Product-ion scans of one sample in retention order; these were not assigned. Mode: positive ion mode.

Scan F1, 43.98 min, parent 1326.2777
145.0760 4
147.0560 18
161.1080 11
175.1030 5
247.2140 4
305.2700 4
306.2680 6
369.3210 100
369.6730 37
370.2900 12
370.8730 4
625.7390 7
668.6930 4
673.4090 8
674.6201 11
675.6990 24
717.4211 6
776.7671 7
1113.5250 4

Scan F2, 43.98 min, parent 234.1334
54.9740 16
56.8960 19
82.9780 12
88.8730 8
93.0701 8
98.9670 11
101.0841 18
107.9670 7
111.1080 77
119.0930 9
121.9730 8
129.0830 10
136.1820 8
147.0620 19
155.0220 76
163.9321 7
173.0791 100
178.0431 7
199.1401 12
206.0160 10
216.2161 8
217.0840 90

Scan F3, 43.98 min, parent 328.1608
56.9130 9
71.1030 4
89.9831 5
91.0070 6
98.9800 19
102.1130 5
153.0220 7
154.1680 9
216.0410 5
221.0910 81
225.0480 38
229.0140 6
230.1871 4
232.9220 5
233.9580 9
239.0940 100
243.8481 5
251.1331 7
251.8810 5
310.2320 7

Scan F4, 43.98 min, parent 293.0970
56.9800 10
58.9780 15
71.0250 7
83.0821 6
95.0330 7
97.0760 6
101.0191 68
107.0410 4
108.9480 6
123.0360 100
148.8580 16
163.1581 5
196.8410 8
197.1701 6
209.0930 7
233.0200 8
237.1001 12
247.1570 5
251.1481 7
275.0910 12

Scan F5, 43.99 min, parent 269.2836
55.0421 23
57.0020 5
69.0580 5
81.0900 5
97.0700 4
99.0021 100

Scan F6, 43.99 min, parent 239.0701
44.9011 34
56.9421 31
59.0390 7
68.9290 9
72.9680 44
81.0191 11
85.0670 10
89.0000 22
91.0920 46
95.0280 14
97.0891 9
105.0421 19
119.0400 11
121.1300 8
123.0710 15
133.0750 16
151.0290 7
161.0140 8
163.0170 9
165.0500 12
183.1660 8
220.9930 100

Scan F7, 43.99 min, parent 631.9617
354.9590 43
357.0271 31
357.7070 62
358.0860 30
372.7421 54
381.8830 34
382.9330 57
398.0130 36
398.8050 44
423.7890 100
424.3130 45
438.9051 43
441.7230 31
456.7601 31
465.7570 92
466.3110 35
480.9691 37
507.7980 54
508.1120 38
522.9010 83
541.1111 37
549.9500 89

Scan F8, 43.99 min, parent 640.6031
80.9861 9
108.9461 9
123.0240 9
135.1630 10
160.9600 13
179.1650 11
203.2040 10
215.2400 7
273.3111 5
311.2380 17
339.1841 14
340.3380 6
341.3050 18
368.7780 7
369.3120 100
369.7420 7
494.3890 11
515.9790 5
567.5311 6
589.2380 7
605.6750 15
622.6730 6

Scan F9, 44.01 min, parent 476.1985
88.0711 45
142.0750 100
148.8670 30
167.0120 61
168.9840 36
202.0200 33
222.0730 51
223.0540 42
224.0311 37
225.1230 40
225.9931 35
227.0500 47
227.9950 52
239.9621 34
240.9850 92
296.1010 43
297.0780 58
297.9630 39
301.8490 49
302.1980 48
372.1430 91
461.3910 36

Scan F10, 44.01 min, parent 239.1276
54.9330 9
57.0080 30
59.0160 9
67.0000 7
70.9781 11
72.9880 34
89.1270 24
91.0191 53
95.0841 14
96.9200 9
104.9581 20
109.0390 12
121.0330 9
123.0580 15
133.0310 11
165.1700 8
179.0840 7
183.1311 7
193.2010 14
197.0601 13
211.1140 8
221.0311 100

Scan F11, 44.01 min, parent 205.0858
57.0710 17
86.8880 16
88.0831 20
92.8811 13
115.1020 17
115.9001 17
118.0171 19
120.1630 14
122.0430 28
123.9990 45
131.1100 23
132.9960 34
134.8290 17
146.0570 18
148.9161 32
150.0370 100
161.0240 16
164.9540 18
177.8961 82
187.9840 28
190.9860 24
205.0871 20

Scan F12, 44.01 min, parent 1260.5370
146.8940 14
215.1210 14
354.7320 17
410.7991 11
413.7340 12
439.2960 14
494.8170 32
501.9880 24
505.0441 11
508.6010 18
509.8180 40
522.8580 13
536.6340 14
537.0460 21
567.8770 15
576.7070 11
604.1460 14
618.1080 12
618.9100 100
619.3510 17
649.5731 17
842.1430 19

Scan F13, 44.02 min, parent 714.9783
355.9531 22
382.7350 15
383.7250 100
398.7230 38
399.7390 19
425.8050 85
429.7440 15
439.7770 14
440.7140 44
468.0080 58
471.8241 15
482.9920 29
509.9601 97
513.3990 16
513.8890 43
535.9850 21
541.8420 53
548.9241 19
563.6981 16
577.9000 65
590.9620 23
605.0450 60

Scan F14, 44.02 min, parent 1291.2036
158.8660 7
176.2120 4
223.0510 12
225.0881 10
369.3010 100
369.8210 8
525.4940 10
544.6150 13
571.1220 8
620.9850 5
995.2930 6

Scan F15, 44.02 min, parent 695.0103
73.0701 7
149.0280 31
167.0450 28
221.0461 78
225.0441 88
226.9641 12
239.0430 100
280.9970 8
294.9850 62
299.0301 76
313.1060 12
355.1051 12
358.8200 9
369.0390 54
429.7660 14
471.6840 7
513.8370 17
527.7030 6
528.9440 17
555.9380 31
587.8870 11
638.1021 9

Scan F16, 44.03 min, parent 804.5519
86.0690 19
147.0340 23
183.9380 17
313.3580 9
495.2211 6
599.3801 7
607.4020 9
621.2250 6
621.6050 100
663.5760 4
745.4481 35

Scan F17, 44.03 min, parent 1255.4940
147.0230 24
148.9850 27
173.1620 24
298.3651 28
385.4410 22
414.4830 30
454.7130 27
456.8331 44
472.8891 35
475.0011 25
480.8580 23
511.7341 39
513.7730 81
540.8590 45
607.9970 22
617.9540 27
620.9680 30
621.9200 100
622.7731 86
623.1000 28
661.1850 23
794.0360 30

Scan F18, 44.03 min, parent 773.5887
86.0641 5
125.0250 8
146.9350 22
183.9991 28
221.1380 6
314.3400 71
315.3881 100
384.8630 12
426.8360 17
441.7780 8
468.8030 10
483.7880 9
510.9630 23
514.8151 9
526.8060 6
542.8280 14
570.4321 11
579.0560 12
591.8541 5
592.5370 28
606.0021 6
716.4000 35

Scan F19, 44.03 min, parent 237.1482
54.9250 47
56.9090 70
59.0661 100
68.9670 49
81.0090 58
83.0460 55
92.9460 71
95.0490 64
96.9691 60
107.0140 69
109.0150 85
119.0391 47
121.1270 91
123.1540 57
125.0530 38
135.0501 64
137.1551 41
149.1261 38
161.0340 57
201.1750 39
219.1481 90
220.0430 87

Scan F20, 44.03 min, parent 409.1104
56.9280 28
81.0830 20
85.1120 13
97.1111 24
100.9941 14
109.0410 10
135.1070 14
166.9931 15
210.9470 10
229.0170 100
270.2220 10
271.0121 69
297.1860 15
340.6760 10
349.0660 15
352.9451 33
354.7680 13
356.8370 12
373.1351 28
380.8730 17
382.8871 14
391.2780 14

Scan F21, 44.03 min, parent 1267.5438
95.0620 36
356.7811 100
370.9230 19
426.7570 20
441.6500 18
474.7761 23
483.9800 29
494.8940 24
510.8580 22
536.7520 22
541.4500 23
548.0580 18
573.7850 21
602.8680 30
605.8510 21
617.0220 30
619.0071 26
634.3730 19
661.1080 19
673.0580 22
689.1201 26
701.2231 29

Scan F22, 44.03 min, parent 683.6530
69.0620 20
82.0690 21
102.1350 20
132.8261 23
148.9640 27
284.8520 30
294.0460 28
301.0500 24
358.8150 26
466.6800 22
468.0090 23
475.7570 36
517.7930 44
539.2670 24
542.6770 22
552.0090 26
561.4141 21
584.5910 23
585.3251 21
610.2550 22
656.8911 23
665.7200 100

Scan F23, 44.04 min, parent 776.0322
356.8550 23
384.7191 46
399.7730 14
400.8420 21
426.8760 57
441.8170 26
468.8651 65
472.7660 13
483.8950 30
484.8091 10
495.8850 14
510.9650 100
514.8380 58
515.8240 15
526.9020 17
537.8151 10
542.8870 60
552.9700 18
578.8810 50
591.9041 21
605.9590 43
716.0270 66

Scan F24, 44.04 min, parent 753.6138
184.0480 100
185.1560 22
186.0530 9
550.9911 5
570.5630 16

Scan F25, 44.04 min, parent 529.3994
86.1050 6
102.1330 100
103.0410 36
104.1441 70
184.0900 95
511.2421 10
511.5630 7

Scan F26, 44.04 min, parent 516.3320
85.0350 4
88.0350 6
102.0620 100
119.0240 33
127.1700 10
327.3560 7
355.2820 7

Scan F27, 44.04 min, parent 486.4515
59.9670 100
74.0061 6
88.1010 14
344.9180 5
375.0300 5
403.0030 7
457.9840 4

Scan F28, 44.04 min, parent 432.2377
98.8801 8
119.0260 100
133.0361 6
135.0830 37
281.2140 6
361.9890 10

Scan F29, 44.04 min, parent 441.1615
56.9620 5
95.0480 8
97.0470 7
99.0340 100
159.0840 11
181.2231 6
247.1841 5
265.0880 4
315.1710 5
352.0060 22
352.4000 16
356.8050 28
370.8990 13
381.3860 16
398.4651 8
398.9341 6

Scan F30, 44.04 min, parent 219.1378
55.0121 11
55.9710 6
58.8980 4
83.0630 7
83.9370 12
100.0471 100
101.0560 11
102.0041 10
111.0880 23
112.0291 27
127.1020 4
138.0560 4
154.9390 11
156.0850 46
158.0591 5
159.9010 4
173.1050 4
174.0731 16
175.9410 7
203.1100 4

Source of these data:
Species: Homo sapiens
Mass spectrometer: Orbitrap Eclipse
Material: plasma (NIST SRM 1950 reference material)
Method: MS/MS in quadrupole linear ion trap
Study: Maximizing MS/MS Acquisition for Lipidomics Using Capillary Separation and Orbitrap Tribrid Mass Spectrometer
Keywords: lipidomics, nanoLC, tribrid instrument
